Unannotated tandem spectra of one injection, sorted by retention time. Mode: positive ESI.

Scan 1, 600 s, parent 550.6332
LARGE, over 50%:
550.635
MEDIUM, 15 to 50%:
298.922 366.905 313.184 395.245
SMALL, up to 15%:
548.598 279.930 503.331 434.904 121.064 467.243 342.949 413.274 480.316 135.005 226.953 537.925 548.878 414.291 465.249 412.102 218.945

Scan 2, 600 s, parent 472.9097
LARGE, over 50%:
200.955 135.006 132.994 301.177 133.065
MEDIUM, 15 to 50%:
270.973 134.024 123.040 471.287 339.167 158.969 470.544 471.341 226.965 95.083 150.127 324.870 424.254 436.749 470.444 227.955 421.872

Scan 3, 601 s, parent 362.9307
LARGE, over 50%:
158.965 226.954
MEDIUM, 15 to 50%:
227.949 232.063 248.212 344.233 317.185 148.925 346.212 230.069 347.175
SMALL, up to 15%:
227.283 300.297

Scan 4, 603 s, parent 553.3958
LARGE, over 50%:
313.184 550.639 551.638 158.964
MEDIUM, 15 to 50%:
314.188 263.197 390.881 392.942 251.140 358.758 311.311 224.093 315.203 226.955 551.354 270.970 315.174 197.975 466.353 298.351 309.166 472.796

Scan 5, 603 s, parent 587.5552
LARGE, over 50%:
587.563 226.953
MEDIUM, 15 to 50%:
251.967 158.967 362.852 390.882 197.981 478.325 499.509 530.812 571.477 585.332 285.939 416.895 473.787 200.954 244.980 381.339 365.130 451.385 453.167 256.906

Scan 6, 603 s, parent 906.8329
LARGE, over 50%:
430.918 498.913 158.966 769.624
MEDIUM, 15 to 50%:
362.931 646.829 770.524 566.894 835.679 620.246 770.618 814.678 427.281 768.764 725.554 773.761 794.918 283.026 466.533 652.282 815.048 461.406

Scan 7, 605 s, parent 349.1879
LARGE, over 50%:
349.187 335.261
MEDIUM, 15 to 50%:
184.081 262.261 292.162 282.286 347.253 211.069 262.284

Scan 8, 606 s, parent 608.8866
LARGE, over 50%:
200.955
MEDIUM, 15 to 50%:
336.933 270.976 282.322 226.952 158.967
SMALL, up to 15%:
198.962 333.227 405.026 202.992 520.589 129.990 482.810 283.257 265.958 227.955 394.343 578.818 403.302 135.007 249.153 559.626

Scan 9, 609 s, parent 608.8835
LARGE, over 50%:
200.955 226.953
MEDIUM, 15 to 50%:
270.981 158.964 336.929 519.924 135.001 461.829 129.986 217.120 202.079 255.244 272.003 337.162
SMALL, up to 15%:
417.212 197.979 282.316 606.907 425.152 123.045 251.127 283.260

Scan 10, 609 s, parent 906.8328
LARGE, over 50%:
226.954 430.920
MEDIUM, 15 to 50%:
498.908 566.905 472.895 362.931 768.607 634.915 294.114 571.268 634.859 712.384 774.769 158.963 499.907 525.420 635.875 769.611 817.117 200.954 623.840 107.969

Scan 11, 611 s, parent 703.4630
LARGE, over 50%:
703.463 226.953 184.075
MEDIUM, 15 to 50%:
362.930 337.279
SMALL, up to 15%:
338.278 430.924 294.942 364.260 158.965 104.114 701.937 366.947 540.291 151.136 378.918 496.829 363.861 129.988 365.256 501.489 693.201

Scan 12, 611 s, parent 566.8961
LARGE, over 50%:
226.955
MEDIUM, 15 to 50%:
158.967
SMALL, up to 15%:
227.954 362.932 135.007 90.976 158.994 123.135 242.929 266.295 294.948 310.306 310.332 453.264 437.852 295.012 327.336 362.863 390.848 136.831 161.018 564.358

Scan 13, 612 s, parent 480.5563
LARGE, over 50%:
480.555
SMALL, up to 15%:
163.948 222.914 478.786 257.938 164.943 464.215 263.907 123.043 257.110 158.972 140.964 236.924 322.889 267.066 228.262 451.537 161.023 242.284 347.190 232.928 458.154

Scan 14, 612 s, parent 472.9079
LARGE, over 50%:
200.954
MEDIUM, 15 to 50%:
135.003 471.336 471.248 158.972 268.959 334.875 270.984 413.249 335.111 202.991 239.976 342.935 400.883 201.957 199.988 226.955 129.988 265.958
SMALL, up to 15%:
250.119 377.908 404.854

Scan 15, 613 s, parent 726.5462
LARGE, over 50%:
337.275 184.077 585.539 723.552 413.331 665.475 685.447 680.488
MEDIUM, 15 to 50%:
267.271 540.482 541.487 664.471 686.441 119.089 724.544 388.253 542.490 151.135 626.941 263.243 404.926 135.079

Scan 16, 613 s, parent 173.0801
LARGE, over 50%:
159.093 159.112
MEDIUM, 15 to 50%:
135.102 160.107

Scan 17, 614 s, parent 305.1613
LARGE, over 50%:
212.238 91.055
MEDIUM, 15 to 50%:
214.244 134.102
SMALL, up to 15%:
224.122

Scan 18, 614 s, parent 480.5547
LARGE, over 50%:
480.554
SMALL, up to 15%:
242.287 423.840 257.308 216.917 140.956 420.857 256.302 435.265 162.940 276.935 285.112 109.062 439.778 240.914 250.938 270.315 135.005 478.280 140.048 478.551 343.242

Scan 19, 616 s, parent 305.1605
LARGE, over 50%:
305.158
MEDIUM, 15 to 50%:
91.054 137.061 212.245 222.133 288.134
SMALL, up to 15%:
214.252

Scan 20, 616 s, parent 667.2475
LARGE, over 50%:
226.958 532.471 362.924 158.969
MEDIUM, 15 to 50%:
667.243 200.964 131.166 277.097 277.933 408.249 202.985 486.929 511.914 365.225 396.883 460.940 601.179 258.920 665.076 395.902 465.229 311.311

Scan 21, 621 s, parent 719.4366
LARGE, over 50%:
719.438
MEDIUM, 15 to 50%:
184.075 226.951
SMALL, up to 15%:
243.946 664.480 328.914 540.478 200.954 158.969 164.009 375.945 537.325 95.087 468.887 466.868 480.556 377.080 145.996 174.944 378.906 381.328 427.342

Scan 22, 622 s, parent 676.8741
LARGE, over 50%:
200.956 184.077
MEDIUM, 15 to 50%:
270.982 226.954 336.935 265.960 317.228 135.006 434.908
SMALL, up to 15%:
108.947 158.964 302.221 673.582 674.546 381.304 336.968 518.853 233.113 605.496 203.113 590.458 296.285

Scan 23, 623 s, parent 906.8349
LARGE, over 50%:
430.923 226.954 362.937 566.890
MEDIUM, 15 to 50%:
294.947 498.897 159.049 761.718 432.927 770.846 768.612 466.400 867.823 144.002 609.826 216.083 463.889 565.863 757.724 797.895 824.641 336.932

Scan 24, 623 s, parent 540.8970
LARGE, over 50%:
200.953
MEDIUM, 15 to 50%:
129.990 135.004 538.613 158.967 141.129 521.591
SMALL, up to 15%:
202.995 177.098 372.837 176.992 423.205 249.160 226.953 537.634 537.576 197.975 265.967 372.899 174.936 200.196 538.548

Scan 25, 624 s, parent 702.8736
LARGE, over 50%:
226.954 184.076
MEDIUM, 15 to 50%:
362.934 158.965 337.276 294.943
SMALL, up to 15%:
338.280 227.954 430.909 527.310 560.521 200.954 466.361 365.261 198.951 252.090 125.009 185.081 362.265 478.878 266.279 488.854

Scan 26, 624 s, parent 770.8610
LARGE, over 50%:
226.954
MEDIUM, 15 to 50%:
362.930 184.075 430.922 183.092
SMALL, up to 15%:
158.965 294.944 768.591 700.546 616.297 130.004 388.261 548.836 200.940 304.974 326.903 613.465 600.516 90.978 566.829 239.122 333.957

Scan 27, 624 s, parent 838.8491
LARGE, over 50%:
430.919 226.954 362.934
MEDIUM, 15 to 50%:
270.976 363.928 294.940 776.595 216.926 431.923 90.980 185.084 498.914 810.616 129.989 135.003 693.893
SMALL, up to 15%:
611.755 184.081 242.923 158.967 432.931 502.015

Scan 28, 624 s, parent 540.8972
LARGE, over 50%:
200.954
MEDIUM, 15 to 50%:
158.967 129.986
SMALL, up to 15%:
270.975 135.003 492.500 539.361 530.821 537.588 524.782 493.327 253.064 537.666 265.958 517.173 254.288 337.034 486.288 539.255 403.110 537.621 226.957

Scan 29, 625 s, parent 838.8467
LARGE, over 50%:
430.919 226.951 362.930
MEDIUM, 15 to 50%:
498.908 294.946 835.681 683.312 432.921 242.932 712.554 150.127 836.712 538.386
SMALL, up to 15%:
390.853 665.826 420.875 522.837 656.303 158.965 462.895 146.981 329.239

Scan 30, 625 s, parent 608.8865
LARGE, over 50%:
200.955
MEDIUM, 15 to 50%:
226.956 282.314 265.965 336.929
SMALL, up to 15%:
201.955 344.861 271.035 223.096 227.949 175.033 466.873 576.894 129.988 135.008 151.023 268.968 283.320 151.136 285.136 571.434 301.211

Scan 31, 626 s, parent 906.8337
LARGE, over 50%:
362.934 430.922
MEDIUM, 15 to 50%:
498.923 409.271 226.954 634.886 336.928 781.792 294.937 702.863 198.956 295.940 326.069 566.886 158.965 714.776 290.039 369.888 575.108 771.628 495.903 725.726

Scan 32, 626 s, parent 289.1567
LARGE, over 50%:
151.124
MEDIUM, 15 to 50%:
274.147 232.121 126.001 276.171 265.047
SMALL, up to 15%:
144.815

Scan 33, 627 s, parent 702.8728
LARGE, over 50%:
226.953 184.075
MEDIUM, 15 to 50%:
362.929
SMALL, up to 15%:
294.943 337.280 338.276 158.963 135.040 184.121 337.937 365.267 505.347 98.990 699.698 546.507 140.145 161.134 230.928 363.937 185.077 431.913 291.156

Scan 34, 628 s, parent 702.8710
LARGE, over 50%:
226.954 184.074
MEDIUM, 15 to 50%:
362.933 158.967
SMALL, up to 15%:
294.943 228.958 339.305 337.277 227.957 263.235 582.813 431.934 431.115 185.077 253.108 546.800 559.505 201.954 364.940 519.094 200.954 226.995

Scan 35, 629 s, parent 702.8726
LARGE, over 50%:
226.954
MEDIUM, 15 to 50%:
184.074 362.929 294.944
SMALL, up to 15%:
337.283 185.070 158.963 430.914 227.957 339.282 225.839 405.860 577.411 297.287 271.914 129.993 184.121 236.137 125.004 533.820 240.932 561.536

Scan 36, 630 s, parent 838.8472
LARGE, over 50%:
430.918 362.931 226.952
MEDIUM, 15 to 50%:
363.939 184.078 294.941 566.889 498.914 498.961
SMALL, up to 15%:
605.207 625.885 700.540 777.530 361.277 135.005 262.058 364.935 640.835 381.302 527.347 653.635 249.260

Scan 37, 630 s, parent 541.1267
LARGE, over 50%:
541.126 200.954
MEDIUM, 15 to 50%:
135.003 129.987 132.991 344.026 238.154
SMALL, up to 15%:
336.938 226.959 538.633 539.315 281.057 158.969 243.946 227.958 265.971 270.978 428.825 179.077 202.951 231.064 466.899

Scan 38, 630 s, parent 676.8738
LARGE, over 50%:
336.933 200.955 184.076 226.957 270.978
MEDIUM, 15 to 50%:
265.972 158.961 475.448 228.960 268.954 321.928 380.240 467.832 135.007 605.256 294.947 362.934 124.997 338.109 570.863 219.107 159.969

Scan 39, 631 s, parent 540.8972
LARGE, over 50%:
200.955
MEDIUM, 15 to 50%:
158.969 300.338 538.601 290.148 283.310 513.861 341.157 539.310
SMALL, up to 15%:
150.134 207.094 512.314 267.971 254.288 135.001 203.065 265.971 537.625 320.872 266.978 456.388 504.194

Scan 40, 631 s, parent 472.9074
LARGE, over 50%:
135.005 200.954 132.983 471.329 338.845 311.136 244.896
MEDIUM, 15 to 50%:
275.097 132.178 201.830 471.364 270.983 312.886 322.900 359.022 226.956 271.980 470.242 129.986 322.871 471.269 179.983

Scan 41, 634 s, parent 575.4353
LARGE, over 50%:
575.434
MEDIUM, 15 to 50%:
463.312 573.491 572.527
SMALL, up to 15%:
351.185 226.954 158.968 464.317 211.089 238.046 124.054 265.963 573.442 447.322 572.494 315.911 373.245 336.943 489.387 308.913 557.321 355.178

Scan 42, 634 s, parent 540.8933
LARGE, over 50%:
200.956
MEDIUM, 15 to 50%:
158.967 226.960 538.622 270.991 135.003 197.978 339.156 237.117 438.885 408.896 243.947 283.193 202.965 163.118 174.954 129.995 270.285 295.118 421.226 190.926 476.320

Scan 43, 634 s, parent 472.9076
LARGE, over 50%:
200.956
MEDIUM, 15 to 50%:
135.005 265.969 172.123 132.989 183.067 438.277 342.165 123.038 243.957 471.109 197.978 471.209 226.956 294.948 330.891 390.916 129.990 266.958 221.973 389.285 338.168

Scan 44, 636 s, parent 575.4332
LARGE, over 50%:
575.439 572.510 226.954 573.498
MEDIUM, 15 to 50%:
129.988 573.454 135.005 323.150 573.422 90.981 291.161 488.388 177.090 200.955 377.281 158.961 313.091 573.644 109.030 222.074 340.900 349.214

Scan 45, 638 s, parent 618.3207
LARGE, over 50%:
521.231
MEDIUM, 15 to 50%:
333.072 523.233 522.234 315.063
SMALL, up to 15%:
524.235 335.069 334.076 226.951 579.284 283.126 577.294 287.102 507.194 508.762 209.075 232.925 343.075 469.426 158.967 308.012 615.359

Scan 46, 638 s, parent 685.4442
LARGE, over 50%:
685.440
MEDIUM, 15 to 50%:
226.953 366.908 216.927 209.090 211.095 330.251 298.922 383.180 218.924 486.938 347.123 265.967 276.928 540.888 683.530 389.159 371.167 412.838 614.347 303.270 680.158

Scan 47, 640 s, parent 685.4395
LARGE, over 50%:
685.444
MEDIUM, 15 to 50%:
286.040 650.905 216.930 232.901 158.967 462.809 270.986 609.302 243.941 298.915 338.882 537.902 671.389 362.928 226.959 437.893 611.765 346.990 354.867 265.951 683.404

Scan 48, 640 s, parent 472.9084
LARGE, over 50%:
200.953 135.002
MEDIUM, 15 to 50%:
471.341 336.932 226.952 471.394 471.274 432.418 172.126 470.267 266.966 326.123 158.959 235.954 339.156 460.791 270.981 139.016 249.106
SMALL, up to 15%:
283.116 317.086 268.981

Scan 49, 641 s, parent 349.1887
LARGE, over 50%:
349.186
MEDIUM, 15 to 50%:
225.110 291.118 336.201 261.134 216.053 226.039

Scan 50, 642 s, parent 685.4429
LARGE, over 50%:
226.951 685.441 683.460 269.024
MEDIUM, 15 to 50%:
411.868 162.940 329.239 644.402 298.912 408.257 556.847 366.902 159.969 399.880 411.193 413.270 467.337 90.976 326.910 298.276 311.150 227.949

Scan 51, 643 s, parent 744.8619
LARGE, over 50%:
200.956 336.933 404.923 184.074 226.951 265.966
MEDIUM, 15 to 50%:
270.979 472.918 135.004 242.923 243.935 446.918 538.788 244.984 742.571 605.498 376.898 281.277 183.090 378.930 702.464 198.959

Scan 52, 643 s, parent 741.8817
LARGE, over 50%:
336.931 265.966 226.954 200.954 183.090
MEDIUM, 15 to 50%:
158.967 135.008 603.318 404.920 699.337 447.918 197.972 576.890 602.830 184.076 297.022 431.231 475.847 227.016 738.774 506.309 697.347

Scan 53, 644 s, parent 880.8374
LARGE, over 50%:
404.912
MEDIUM, 15 to 50%:
401.948 362.929 226.954 336.928 628.821 742.587 810.591 763.757 543.826 741.606 243.935 329.248 820.523 265.967 474.948 135.019 542.935 605.927 573.186 692.305 430.933

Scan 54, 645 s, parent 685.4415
LARGE, over 50%:
685.447 226.957 158.965
MEDIUM, 15 to 50%:
265.967 366.896 395.902 683.457 300.897 164.009 533.346 129.987 337.279 343.148 540.906 200.960 619.533 150.984 135.007 230.925 353.908 600.847 417.200

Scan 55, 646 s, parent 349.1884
LARGE, over 50%:
203.090 211.210 291.200 216.048 180.064 291.122
MEDIUM, 15 to 50%:
347.179

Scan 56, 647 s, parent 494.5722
LARGE, over 50%:
494.570
MEDIUM, 15 to 50%:
158.979
SMALL, up to 15%:
135.000 290.172 220.981 242.278 163.075 197.981 125.017 158.959 180.109 219.065 358.148 428.301 309.246 150.127 210.118 406.301 330.890 264.273 357.143 293.142

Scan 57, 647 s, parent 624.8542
LARGE, over 50%:
226.956
MEDIUM, 15 to 50%:
158.969 216.924 622.053 265.963 340.350 594.828 569.395 343.325 215.040 198.973 129.984 494.556 181.091 403.326 540.010 200.955 311.298 440.225 282.313 353.171 402.842

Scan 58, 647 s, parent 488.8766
LARGE, over 50%:
158.971 330.898 230.934 107.967 197.975 222.911 308.921
MEDIUM, 15 to 50%:
350.196 129.999 246.150 148.937 345.249 150.129 147.996 216.929 434.867 135.042 244.896 487.322 226.956 253.108 251.096

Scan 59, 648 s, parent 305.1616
LARGE, over 50%:
305.160 212.239 262.145
MEDIUM, 15 to 50%:
91.054 277.154 159.092 213.243 133.959

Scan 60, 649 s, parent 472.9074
LARGE, over 50%:
200.956 132.988
MEDIUM, 15 to 50%:
158.961 153.016 265.964 471.331 369.234 284.924 211.098 471.261 135.003 136.003 415.243 470.397 309.106 222.916 470.272 224.823 269.772 307.108
SMALL, up to 15%:
129.985

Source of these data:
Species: Homo sapiens
MS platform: maXis
Material: sputum
Method: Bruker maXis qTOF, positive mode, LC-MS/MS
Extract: ethyl acetate then methanol
Clinical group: cystic fibrosis
Project: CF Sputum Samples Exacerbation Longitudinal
